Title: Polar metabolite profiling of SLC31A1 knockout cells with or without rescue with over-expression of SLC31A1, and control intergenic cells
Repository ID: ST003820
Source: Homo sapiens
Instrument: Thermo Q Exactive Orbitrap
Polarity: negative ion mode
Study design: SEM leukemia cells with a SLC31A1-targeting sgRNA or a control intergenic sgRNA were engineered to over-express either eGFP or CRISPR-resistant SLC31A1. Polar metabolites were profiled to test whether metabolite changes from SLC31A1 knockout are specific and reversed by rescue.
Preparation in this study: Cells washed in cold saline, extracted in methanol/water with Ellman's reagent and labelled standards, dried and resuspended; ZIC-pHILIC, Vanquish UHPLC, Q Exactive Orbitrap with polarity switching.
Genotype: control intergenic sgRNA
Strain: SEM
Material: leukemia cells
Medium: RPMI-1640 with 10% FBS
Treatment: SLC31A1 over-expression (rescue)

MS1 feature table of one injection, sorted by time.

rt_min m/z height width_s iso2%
3.28 399.052 8.5e5 3 -
3.28 376.036 7.8e5 3 -
3.28 383.057 7.2e5 3 -
3.28 417.063 5.9e5 3 -
3.28 228.089 5.5e5 11 -
3.28 491.884 5.0e5 16 -
3.29 260.922 1.1e6 11 -
3.29 200.997 5.6e5 35 -
3.32 124.994 2.4e6 10 -
3.32 123.008 1.4e6 11 -
3.34 148.051 2.6e6 13 -
3.34 121.052 2.4e6 19 -
3.34 108.020 1.4e6 13 -
3.34 107.025 1.3e6 13 -
3.34 139.051 8.4e5 18 -
3.34 146.036 6.6e5 18 -
3.34 150.031 6.2e5 18 -
3.37 220.018 4.6e6 3 -
3.37 365.975 3.0e6 13 -
3.37 151.005 1.6e6 6 -
3.37 448.965 1.4e6 5 -
3.37 392.986 1.2e6 5 -
3.37 183.066 1.2e6 11 -
3.37 462.899 9.1e5 19 -
3.37 136.994 8.4e5 22 -
3.37 95.980 6.6e5 72 -
3.37 379.006 6.3e5 17 -
3.37 190.073 6.2e5 19 -
3.37 166.998 5.9e5 13 -
3.37 427.171 5.4e5 3 -
3.37 96.977 5.0e5 40 -
3.40 886.851 4.9e5 10 -
3.42 490.882 3.7e6 3 27
3.42 522.854 1.8e6 6 -
3.42 412.957 9.8e5 6 -
3.42 414.919 8.9e5 17 -
3.42 232.084 6.4e5 6 -
3.42 241.084 5.4e5 6 -
3.42 255.100 5.3e5 6 -
3.42 124.994 4.5e6 6 -
3.42 854.881 2.5e6 19 -
3.42 135.030 1.1e6 11 -
3.48 80.965 4.2e6 25 -
3.48 396.969 3.8e6 6 -
3.48 152.971 2.2e6 37 -
3.48 117.019 1.0e6 10 -
3.48 85.004 9.3e5 72 -
3.48 89.024 8.4e5 21 -
3.48 120.009 7.9e5 17 -
3.48 168.966 7.6e5 25 -
3.48 155.962 6.2e5 14 -
3.50 155.966 3.0e6 35 -
3.50 128.964 1.5e6 24 -
3.50 229.954 1.4e6 12 -
3.50 638.025 1.0e6 23 -
3.50 153.988 9.2e5 10 -
3.50 856.878 7.7e5 14 -
3.50 95.014 5.8e5 8 -
3.50 155.988 5.6e5 6 -
3.52 319.969 6.6e5 11 -
3.53 291.956 3.9e6 19 -
3.53 220.018 3.3e6 4 -
3.53 430.928 3.2e6 19 -
3.53 136.004 2.3e6 40 -
3.53 124.991 2.3e6 10 -
3.53 618.954 2.2e6 5 -
3.53 106.736 1.5e6 11 -
3.53 151.005 1.4e6 6 -
3.53 127.976 9.8e5 8 -
3.53 308.959 7.8e5 11 -
3.53 169.007 7.8e5 16 -
3.53 366.978 5.6e5 6 -
3.53 552.935 5.6e5 3 -
3.56 136.051 2.7e6 11 -
3.56 212.964 2.7e6 11 -
3.56 230.946 2.6e6 19 -
3.56 122.036 2.5e6 9 -
3.56 134.036 2.2e6 11 -
3.56 216.933 1.8e6 6 -
3.56 82.041 1.7e6 29 -
3.56 261.958 1.5e6 22 -
3.56 125.035 1.3e6 16 -
3.56 107.025 1.3e6 6 -
3.56 81.046 1.3e6 37 -
3.56 110.036 1.1e6 8 -
3.56 76.970 9.5e5 80 -
3.56 187.960 9.3e5 14 -
3.56 127.051 5.9e5 6 -
3.58 151.963 1.4e6 30 -
3.58 108.994 6.4e5 11 -
3.58 112.987 6.3e5 10 -
3.61 294.960 4.9e6 14 -
3.61 145.052 3.6e6 11 -
3.61 213.981 3.2e6 14 -
3.61 131.036 2.9e6 8 -
3.61 132.057 2.9e6 10 -
3.61 148.051 2.7e6 13 -
3.61 121.052 2.2e6 11 -
3.61 118.041 2.2e6 6 -
3.61 163.062 1.9e6 10 -
3.61 130.041 1.9e6 8 -
3.61 412.957 1.9e6 4 -
3.61 175.062 1.7e6 6 -
3.61 170.958 1.7e6 24 -
3.61 461.908 1.7e6 6 -
3.61 138.968 1.7e6 27 -
3.61 119.025 1.6e6 8 -
3.61 191.057 1.4e6 6 -
3.61 156.966 1.4e6 21 -
3.61 147.067 1.2e6 6 -
3.61 394.751 1.2e6 8 -
3.61 261.965 9.4e5 4 -
3.61 108.004 7.4e5 6 -
3.61 566.969 7.2e5 13 -
3.61 291.949 5.7e5 8 -
3.61 242.104 5.4e5 6 -
3.61 226.073 5.1e5 6 -
3.63 237.124 4.3e6 5 -
3.63 256.084 4.9e5 6 -
3.64 625.949 4.7e6 5 -
3.64 641.945 3.8e6 5 -
3.64 461.982 3.3e6 5 -
3.64 492.932 3.2e6 4 -
3.64 824.907 2.7e6 14 -
3.64 395.940 1.5e6 5 -
3.64 395.994 1.5e6 5 -
3.65 364.991 1.7e6 5 -
3.66 80.965 4.2e6 17 -
3.66 384.943 1.6e6 26 -
3.66 114.968 1.3e6 6 -
3.66 345.001 1.0e6 7 -
3.69 289.953 4.2e6 35 -
3.69 258.092 1.4e6 5 -
3.69 155.976 1.2e6 14 -
3.69 394.761 1.2e6 14 -
3.71 156.959 4.7e6 40 -
3.71 185.960 1.6e6 29 -
3.71 228.978 1.0e6 8 -
3.74 138.002 2.6e6 28 -
3.74 123.009 2.4e6 33 -
3.74 153.988 1.7e6 11 -
3.74 94.996 1.1e6 11 -
3.74 261.989 1.1e6 13 -
3.74 278.983 9.0e5 8 -
3.74 259.970 7.9e5 7 -
3.74 293.176 6.8e5 6 -
3.77 142.963 1.9e6 32 -
3.77 87.996 1.6e6 14 -
3.77 233.976 1.4e6 5 -
3.79 450.007 3.9e6 6 -
3.79 489.018 1.7e6 11 -
3.79 112.987 1.8e6 9 -
3.79 228.007 1.5e6 5 -
3.79 259.963 1.2e6 6 -
3.82 245.971 4.9e6 4 -
3.82 492.932 3.1e6 5 -
3.82 82.996 3.0e6 36 -
3.82 134.007 1.9e6 11 -
3.82 179.995 1.8e6 6 -
3.82 237.124 1.4e6 11 -
3.85 321.985 5.1e6 3 -
3.85 823.912 3.7e6 27 -
3.85 824.905 3.4e6 9 -
3.85 154.995 3.2e6 25 -
3.85 394.760 2.9e6 7 -
3.85 156.001 2.5e6 6 -
3.85 87.996 2.4e6 8 -
3.85 608.048 1.1e6 11 -
3.85 275.013 8.6e5 5 -
3.87 475.002 3.5e6 3 -
3.87 229.016 2.1e6 8 -
3.90 258.003 3.4e6 8 -
3.90 812.919 2.9e6 9 -
3.90 262.982 1.2e6 5 -
3.93 257.935 4.2e6 4 -
3.93 394.877 3.9e6 5 -
3.93 258.024 3.2e6 9 -
3.93 395.046 2.6e6 5 -
3.93 256.974 2.1e6 5 -
3.93 394.915 1.9e6 9 -
3.93 205.974 1.8e6 14 -
3.93 607.055 1.7e6 13 -
3.93 229.954 1.4e6 6 -
3.95 258.093 3.4e6 14 -
3.95 241.974 2.5e6 7 -
3.98 212.983 2.4e6 14 -
3.98 259.963 1.6e6 8 -
3.98 303.983 1.3e6 5 -
4.00 243.984 2.3e6 11 -
4.00 112.987 2.2e6 16 -
4.00 258.011 2.1e6 11 -
4.00 184.022 1.9e6 6 -
4.00 383.951 1.4e6 6 -
4.02 395.014 1.4e6 13 -
4.03 164.017 5.0e6 59 -
4.03 461.982 3.0e6 4 -
4.03 222.982 2.7e6 8 -
4.03 310.977 2.4e6 3 -
4.03 380.986 2.1e6 4 -
4.03 261.966 1.6e6 5 -
